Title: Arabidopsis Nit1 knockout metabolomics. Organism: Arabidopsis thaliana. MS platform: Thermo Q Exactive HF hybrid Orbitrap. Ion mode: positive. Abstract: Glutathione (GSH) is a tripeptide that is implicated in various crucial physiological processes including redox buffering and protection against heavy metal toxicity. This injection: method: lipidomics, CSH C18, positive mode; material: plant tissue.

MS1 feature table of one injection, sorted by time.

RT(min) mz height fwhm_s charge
6.54 781.582 4.2e5 4 1
6.54 667.528 4.1e5 4 -
6.55 165.128 3.8e6 4 1
6.55 696.593 7.4e5 4 1
6.55 214.071 3.7e5 4 -
6.56 214.106 5.6e5 13 -
6.57 447.834 4.4e5 4 2
6.57 782.646 4.3e5 5 1
6.57 867.544 4.3e5 4 -
6.58 679.433 7.6e5 4 1
6.58 214.148 3.7e5 8 -
6.59 434.825 3.7e5 3 2
6.59 317.115 3.2e5 10 1
6.60 846.600 1.3e6 4 1
6.60 676.586 9.8e5 7 1
6.60 1029.702 7.1e5 3 1
6.60 868.583 5.5e5 4 1
6.60 571.443 5.4e5 7 -
6.60 769.488 4.6e5 7 -
6.60 1024.747 3.2e5 4 1
6.60 363.269 1.3e6 4 1
6.60 807.596 7.3e5 3 1
6.61 826.678 1.7e6 4 1
6.61 410.779 7.9e5 6 2
6.61 821.588 7.7e5 4 1
6.61 214.071 3.8e5 8 -
6.62 848.660 2.8e6 4 1
6.62 654.604 1.7e6 6 1
6.62 800.659 5.4e5 5 1
6.62 823.648 3.7e5 4 -
6.62 551.426 3.4e5 6 -
6.63 562.536 1.9e6 3 1
6.63 327.305 9.5e5 3 1
6.63 608.579 7.9e5 3 1
6.64 585.502 1.9e6 3 1
6.64 820.585 1.7e6 4 -
6.64 580.546 1.1e6 4 1
6.64 436.343 1.0e6 44 -
6.64 842.566 8.8e5 4 1
6.64 822.644 8.4e5 3 -
6.64 285.258 6.3e5 3 1
6.64 940.725 5.7e5 4 -
6.64 414.270 4.5e5 10 -
6.64 630.515 4.2e5 3 -
6.64 578.661 3.7e5 3 1
6.64 601.475 3.3e5 4 -
6.64 463.431 3.3e5 7 -
6.65 214.145 3.5e5 10 -
6.65 276.199 3.2e5 44 -
6.65 807.631 3.7e5 4 1
6.65 214.109 3.4e5 3 -
6.66 624.557 1.1e6 3 1
6.66 629.513 9.6e5 3 -
6.66 226.952 4.2e5 5 -
6.66 216.923 3.3e5 9 -
6.68 214.074 6.3e5 6 -
6.68 214.148 3.9e5 3 -
6.68 131.163 1.7e6 7 -
6.68 557.436 4.3e5 3 1
6.68 196.160 3.2e5 6 -
6.69 766.653 1.9e6 3 -
6.69 163.133 1.8e6 18 -
6.69 788.609 7.7e5 4 -
6.69 667.546 6.3e5 3 1
6.69 407.368 6.1e5 5 1
6.69 599.483 5.8e5 4 1
6.69 475.431 5.2e5 3 1
6.69 531.421 4.9e5 3 1
6.69 151.076 4.7e5 4 -
6.69 847.575 4.4e5 3 -
6.69 848.580 4.4e5 3 1
6.70 767.631 2.3e6 4 1
6.70 191.107 1.6e6 3 1
6.70 805.590 1.5e6 4 1
6.70 811.673 1.1e6 3 -
6.70 339.305 5.8e5 4 1
6.70 205.123 5.4e5 4 -
6.70 271.242 4.1e5 5 -
6.70 489.374 4.0e5 3 1
6.70 1029.703 4.0e5 3 1
6.70 395.368 4.0e5 4 -
6.70 567.620 3.9e5 3 -
6.70 748.616 3.5e5 3 -
6.70 463.358 3.1e5 3 -
6.70 191.071 6.7e5 6 -
6.70 1022.744 5.2e5 3 1
6.70 834.601 4.1e5 3 -
6.70 579.584 3.3e5 3 -
6.73 708.651 9.6e5 5 1
6.73 692.599 5.4e5 3 1
6.73 688.609 3.3e5 3 -
6.73 419.353 2.3e6 3 1
6.73 812.619 2.1e6 4 1
6.73 366.264 1.7e6 46 1
6.73 531.478 1.7e6 3 1
6.73 569.435 1.6e6 5 1
6.73 816.649 9.0e5 4 1
6.73 137.123 8.4e5 3 -
6.73 553.461 8.2e5 3 1
6.73 693.565 5.6e5 3 1
6.73 137.127 5.2e5 3 -
6.73 532.441 3.9e5 5 -
6.73 663.455 3.9e5 21 -
6.73 425.296 3.3e5 4 2
6.74 236.168 1.9e6 45 1
6.74 478.390 1.0e6 18 1
6.74 492.442 6.2e5 3 1
6.74 247.167 5.2e5 62 -
6.74 380.280 4.2e5 33 -
6.74 211.168 4.1e5 4 -
6.75 165.128 7.6e5 4 -
6.75 575.516 5.3e5 4 -
6.75 889.747 3.2e5 3 1
6.75 146.064 3.1e5 59 -
6.76 891.541 2.4e6 3 1
6.76 209.081 7.8e5 6 -
6.76 934.658 4.8e5 7 1
6.76 882.644 4.3e5 5 1
6.76 217.386 3.3e5 3 -
6.76 167.034 3.3e5 8 -
6.77 586.542 1.4e6 4 1
6.77 552.508 3.8e5 4 -
6.78 410.779 5.8e5 4 2
6.78 160.023 5.7e5 29 -
6.80 591.497 1.9e6 4 1
6.80 156.113 1.1e6 61 -
6.80 130.161 4.0e5 22 -
6.80 324.217 3.6e6 45 1
6.80 392.288 2.2e6 61 -
6.80 491.447 1.8e6 4 1
6.80 924.630 5.7e5 6 -
6.80 579.583 4.6e5 3 -
6.80 513.429 3.8e5 3 1
6.83 411.786 1.0e6 12 2
6.83 552.433 1.0e6 6 -
6.83 323.197 3.2e5 29 -
6.83 758.223 1.9e6 4 1
6.83 693.566 1.7e6 5 1
6.84 640.589 8.3e5 4 1
6.84 619.519 6.7e5 4 -
6.85 577.520 5.6e5 4 1
6.85 555.448 5.6e5 6 1
6.85 633.487 5.0e5 4 1
6.85 339.290 4.2e5 4 1
6.85 142.004 3.6e5 8 -
6.86 313.274 5.0e5 4 -
6.86 749.625 4.1e5 4 1
6.87 872.638 2.2e6 3 1
6.87 842.665 1.1e6 4 1
6.87 894.619 1.1e6 4 1
6.87 550.630 6.3e5 4 -
6.87 688.610 5.7e5 5 -
6.87 916.603 4.9e5 3 1
6.87 784.662 4.7e5 4 1
6.87 789.617 4.3e5 3 1
6.87 191.107 3.9e5 3 -
6.87 1023.710 3.6e5 4 -
6.88 976.739 3.9e5 5 -
6.88 1002.753 3.8e5 3 -
6.88 998.720 3.2e5 4 1
6.89 214.102 1.4e6 41 -
6.90 664.625 1.7e6 4 1
6.90 686.607 1.2e6 4 1
6.90 638.609 1.0e6 4 1
6.90 424.794 9.2e5 7 2
6.90 660.592 6.4e5 4 1
6.90 848.582 5.7e5 5 1
6.93 857.628 2.0e6 4 1
6.93 852.674 1.6e6 4 1
6.94 682.636 6.7e5 4 1
6.94 704.618 4.8e5 4 1
6.94 132.138 4.3e5 54 -
6.95 850.676 1.3e6 4 1
6.95 828.694 9.4e5 4 1
6.95 191.071 6.8e5 6 -
6.95 129.102 4.9e5 35 -
6.95 805.612 4.3e5 4 1
6.96 869.559 3.6e6 4 1
6.96 226.952 5.4e5 11 -
6.96 891.541 5.2e5 4 1
6.96 317.115 4.2e5 29 -
6.96 909.553 4.0e5 3 1
6.96 413.267 1.9e6 27 -
6.96 887.570 1.5e6 3 1
6.96 923.531 3.9e5 4 1
6.97 302.145 1.4e6 27 1
6.97 901.549 1.3e6 4 1
6.97 822.566 6.3e5 4 1
6.97 130.161 3.4e5 24 -
6.98 216.923 4.5e5 12 -
6.99 666.605 6.9e5 4 1
6.99 659.503 5.9e5 4 1
6.99 129.102 4.2e5 4 -
7.01 669.544 4.5e5 4 -
7.02 212.075 4.3e5 30 -
7.03 870.599 1.4e6 3 -
7.03 206.090 1.0e6 63 -
7.03 648.537 7.1e5 3 1
7.04 906.702 8.3e5 3 1
7.04 209.081 7.9e5 6 -
7.04 664.588 5.9e5 4 1
7.04 769.488 5.2e5 6 1
7.04 884.720 4.5e5 3 1
7.04 693.566 3.9e5 2 1
7.04 1007.717 3.6e5 3 1
7.04 494.530 1.3e6 3 1
7.06 214.145 3.6e5 6 -
7.07 822.600 3.1e6 4 1
7.07 868.681 9.6e5 4 1
7.07 887.569 7.2e5 3 -
7.07 806.535 5.9e5 5 1
7.07 1057.734 3.8e5 3 1
7.07 880.686 1.9e6 4 1
7.07 858.704 1.1e6 4 1
7.07 844.582 9.1e5 5 1
7.09 1024.760 9.7e5 4 1
7.09 573.489 4.0e5 3 1
7.10 1029.715 5.1e5 4 1
7.10 129.102 5.0e5 11 -
7.11 279.153 6.0e5 4 -
7.12 163.133 1.8e6 42 -
7.12 750.627 3.8e5 5 -
7.13 784.661 2.9e6 4 1
7.13 789.616 2.0e6 4 1
7.13 214.080 1.9e6 29 -
7.13 236.074 1.2e6 29 -
7.13 798.641 1.0e6 6 1
7.13 746.610 9.7e5 4 -
7.13 411.786 9.4e5 3 2
7.13 803.598 8.4e5 5 1
7.13 214.032 4.3e5 16 -
7.13 214.071 3.9e5 10 -
7.13 751.565 3.8e5 3 -
7.13 279.146 3.6e5 30 -
7.14 226.952 5.3e5 7 -
7.14 216.923 5.0e5 7 -
7.15 131.163 1.4e6 2 -
7.15 615.581 8.9e5 4 1
7.15 680.704 8.1e5 4 1
7.15 414.270 5.5e5 27 1
7.15 638.658 4.0e5 4 -
7.15 805.684 3.6e5 4 1
7.16 279.178 3.1e5 53 -
7.16 135.084 3.2e5 20 -
7.18 214.146 3.2e5 5 -
7.19 845.628 2.5e6 3 1
7.19 470.436 1.1e6 4 1
7.19 688.623 6.2e5 3 1
7.19 730.634 3.6e5 3 1
7.19 669.544 3.3e5 3 -
7.20 426.304 3.5e5 4 -
7.21 840.673 3.2e6 4 1
7.21 666.640 1.2e6 3 1
7.21 448.841 6.4e5 3 -
7.21 279.151 5.5e5 6 -
7.21 410.779 3.9e5 2 -
7.21 383.368 3.9e5 3 -
7.22 787.601 3.1e6 3 1
7.22 708.651 1.3e6 3 1
7.22 852.649 1.2e6 2 1
7.22 704.618 1.1e6 2 -
7.22 425.802 1.0e6 3 -
7.22 810.677 7.1e5 3 1
7.22 551.426 4.9e5 3 -
7.22 897.679 3.5e5 2 -
7.22 765.617 9.9e5 3 1
7.22 910.530 4.1e5 4 -
7.22 808.547 3.7e5 3 -
7.23 214.102 1.4e6 5 -
7.23 879.700 4.0e5 7 -
7.25 813.566 3.8e5 6 -
7.25 864.545 7.2e5 5 -
7.25 878.691 6.8e5 5 -
7.27 856.550 1.7e6 4 1
7.27 812.559 1.3e6 4 -
7.27 873.047 9.4e5 4 -
7.27 850.598 9.0e5 6 -
7.27 593.277 7.7e5 7 1
7.27 896.563 6.1e5 6 -
7.28 828.691 1.7e6 5 1
7.28 870.565 1.6e6 4 -
7.28 840.975 1.4e6 3 -
7.28 304.212 1.3e6 6 -
7.28 903.875 1.2e6 3 -
7.28 876.589 1.1e6 5 -
7.28 841.930 7.2e5 2 -
7.28 218.642 5.0e5 4 -
7.29 904.934 8.1e5 3 -
7.29 872.030 7.8e5 3 -
7.29 895.562 2.4e6 8 -
7.29 909.528 9.6e5 7 -
7.29 978.754 7.3e5 4 -
7.29 894.658 6.4e5 3 -
7.31 425.802 8.6e5 6 -
7.32 411.787 4.2e5 3 -
7.32 868.645 4.1e5 2 -
7.32 951.515 4.1e5 2 -
7.33 214.102 1.3e6 4 -
7.33 882.645 3.2e5 2 -
7.33 213.233 3.1e5 2 -
7.33 317.115 4.1e5 9 -
7.33 214.033 3.5e5 7 -
7.34 840.647 6.9e5 4 1
7.34 216.923 3.3e5 3 -
7.35 413.267 1.8e6 6 1
7.35 226.952 4.3e5 5 -
7.35 898.736 1.5e6 5 1
7.35 214.074 5.3e5 8 -
7.35 167.034 3.2e5 4 -
7.36 787.601 3.7e6 4 1
7.36 814.633 1.1e6 5 -
7.36 920.718 1.1e6 3 1
7.36 721.597 1.1e6 4 1
7.36 901.548 9.8e5 4 1
7.36 749.616 8.5e5 7 1
7.36 530.528 6.7e5 4 1
7.36 325.221 6.1e5 11 -
7.36 811.681 5.2e5 4 -
7.36 129.102 5.1e5 9 -
7.36 426.304 4.9e5 4 -
7.36 716.641 4.8e5 4 -
7.36 229.123 4.0e5 3 -
7.36 764.636 3.7e5 2 -
7.36 623.252 3.1e5 4 1
7.38 214.102 1.3e6 9 -
7.38 142.004 3.4e5 5 -
7.38 595.651 1.2e6 4 1
7.38 553.605 5.2e5 4 -
7.38 609.667 4.2e5 3 -
7.39 810.678 6.7e5 5 -
7.39 765.618 5.7e5 3 1
7.39 214.106 5.3e5 4 -
7.39 815.637 4.5e5 5 1
7.39 694.615 4.1e5 3 1
7.39 952.660 4.0e5 3 1
7.39 962.688 3.2e5 2 1
7.40 859.644 3.8e6 3 1
7.40 710.667 3.5e6 4 1
7.40 409.384 4.9e5 4 1
7.40 395.368 3.4e5 4 -
7.40 608.542 3.3e5 3 -
7.41 214.080 1.6e6 6 -
7.42 397.383 2.5e6 4 1
7.42 859.252 5.2e5 4 -
7.42 860.254 4.7e5 5 -
7.42 208.057 4.1e5 4 -
7.42 208.307 3.7e5 3 -
7.43 814.672 2.0e6 5 1
7.43 839.237 4.7e5 3 -
7.43 903.895 4.6e5 2 -
7.43 861.252 4.1e5 2 -
7.43 423.275 3.5e5 3 -
7.43 871.108 3.4e5 4 -
7.45 870.567 5.5e5 2 -
7.45 856.549 5.0e5 2 -
7.45 674.610 4.4e5 3 -
7.45 687.517 3.4e5 3 -
7.45 840.960 3.3e5 4 -
7.45 808.550 3.2e6 4 1
7.45 218.147 2.7e6 3 -
7.45 613.572 2.6e6 2 -
7.45 313.274 2.0e6 2 -
7.45 1000.759 1.9e6 3 -
7.45 597.546 1.7e6 3 1
7.45 341.306 1.7e6 2 -
7.45 642.605 1.5e6 3 1
7.45 909.529 1.3e6 4 1
7.45 593.276 1.1e6 4 -
7.45 872.030 8.0e5 2 -
7.45 630.599 7.2e5 2 1
7.45 635.502 7.2e5 3 -
7.45 404.778 5.6e5 2 2
7.45 393.291 4.7e5 2 -
7.45 864.524 4.6e5 4 -
7.45 338.342 4.4e5 3 -
7.45 857.551 4.4e5 2 -
7.45 812.559 3.8e5 2 -
7.45 424.795 3.6e5 3 -
7.45 153.641 3.3e5 2 -
7.46 573.488 1.1e6 4 1
7.47 716.641 2.1e6 4 1
7.47 785.664 2.1e6 4 1
7.47 1001.763 9.9e5 3 1
7.47 681.604 8.3e5 3 1
7.47 951.516 5.4e5 3 -
7.47 1005.713 3.4e5 3 1
7.47 677.487 3.2e5 2 -
7.48 575.504 8.0e5 4 1
7.49 721.597 2.7e6 6 1
7.49 1026.775 1.3e6 4 1
7.49 789.615 7.5e5 4 1
7.49 214.146 3.5e5 4 -
7.50 870.697 1.3e6 4 -
7.50 1031.731 6.4e5 4 1
7.51 519.478 2.1e6 4 1
7.51 640.589 8.3e5 4 1
7.51 828.649 3.5e5 4 -
7.52 645.544 8.0e5 4 1
7.52 541.460 5.2e5 4 -
7.53 647.460 1.7e6 4 1
